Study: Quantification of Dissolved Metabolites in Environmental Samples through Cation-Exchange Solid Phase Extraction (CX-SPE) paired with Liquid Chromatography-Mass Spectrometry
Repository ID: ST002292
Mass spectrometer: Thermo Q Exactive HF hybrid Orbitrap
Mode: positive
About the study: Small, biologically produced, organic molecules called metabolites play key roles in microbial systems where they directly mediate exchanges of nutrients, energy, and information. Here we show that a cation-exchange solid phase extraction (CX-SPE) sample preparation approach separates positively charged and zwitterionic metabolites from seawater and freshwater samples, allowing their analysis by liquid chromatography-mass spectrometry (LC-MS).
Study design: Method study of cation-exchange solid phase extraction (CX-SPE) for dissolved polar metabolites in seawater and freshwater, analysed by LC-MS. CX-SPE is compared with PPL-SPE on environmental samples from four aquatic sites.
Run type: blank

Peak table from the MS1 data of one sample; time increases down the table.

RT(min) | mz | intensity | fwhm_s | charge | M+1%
1.57 | 237.149 | 3.2e4 | 9 | - | -
1.57 | 550.709 | 3.1e4 | 9 | - | -
1.57 | 317.153 | 3.0e4 | 8 | - | -
1.57 | 211.170 | 2.7e4 | 16 | - | -
1.57 | 234.170 | 2.5e4 | 7 | - | -
1.57 | 175.098 | 2.0e4 | 35 | - | -
1.57 | 244.264 | 2.0e4 | 9 | - | -
1.59 | 191.128 | 9.4e4 | 16 | - | -
1.59 | 327.207 | 5.2e4 | 15 | - | -
1.59 | 172.170 | 4.4e4 | 11 | - | -
1.59 | 267.102 | 4.0e4 | 15 | - | -
1.59 | 217.122 | 3.7e4 | 10 | - | -
1.59 | 272.095 | 3.6e4 | 10 | - | -
1.59 | 274.201 | 3.2e4 | 10 | - | -
1.59 | 286.202 | 2.9e4 | 18 | - | -
1.59 | 299.128 | 2.8e4 | 6 | - | -
1.59 | 89.080 | 2.2e4 | 8 | - | -
1.60 | 272.143 | 9.6e4 | 20 | - | -
1.60 | 246.170 | 7.5e4 | 8 | - | -
1.60 | 239.111 | 7.4e4 | 9 | - | -
1.60 | 254.175 | 4.4e4 | 18 | - | -
1.60 | 225.149 | 4.4e4 | 18 | - | -
1.60 | 271.133 | 3.9e4 | 6 | - | -
1.60 | 171.138 | 3.8e4 | 10 | - | -
1.60 | 259.133 | 3.6e4 | 11 | - | -
1.60 | 484.058 | 3.5e4 | 33 | - | -
1.60 | 252.181 | 3.3e4 | 8 | - | -
1.60 | 288.160 | 3.3e4 | 7 | - | -
1.60 | 135.102 | 3.2e4 | 10 | - | -
1.60 | 145.076 | 2.9e4 | 85 | - | -
1.60 | 258.054 | 2.9e4 | 7 | - | -
1.60 | 506.040 | 2.8e4 | 6 | - | -
1.60 | 244.177 | 2.6e4 | 8 | - | -
1.60 | 217.089 | 2.5e4 | 7 | - | -
1.60 | 120.066 | 2.3e4 | 39 | - | -
1.60 | 278.175 | 2.3e4 | 6 | - | -
1.60 | 249.206 | 2.3e4 | 6 | - | -
1.60 | 205.144 | 2.2e4 | 6 | - | -
1.62 | 127.016 | 1.0e5 | 8 | - | -
1.62 | 241.131 | 8.9e4 | 9 | - | -
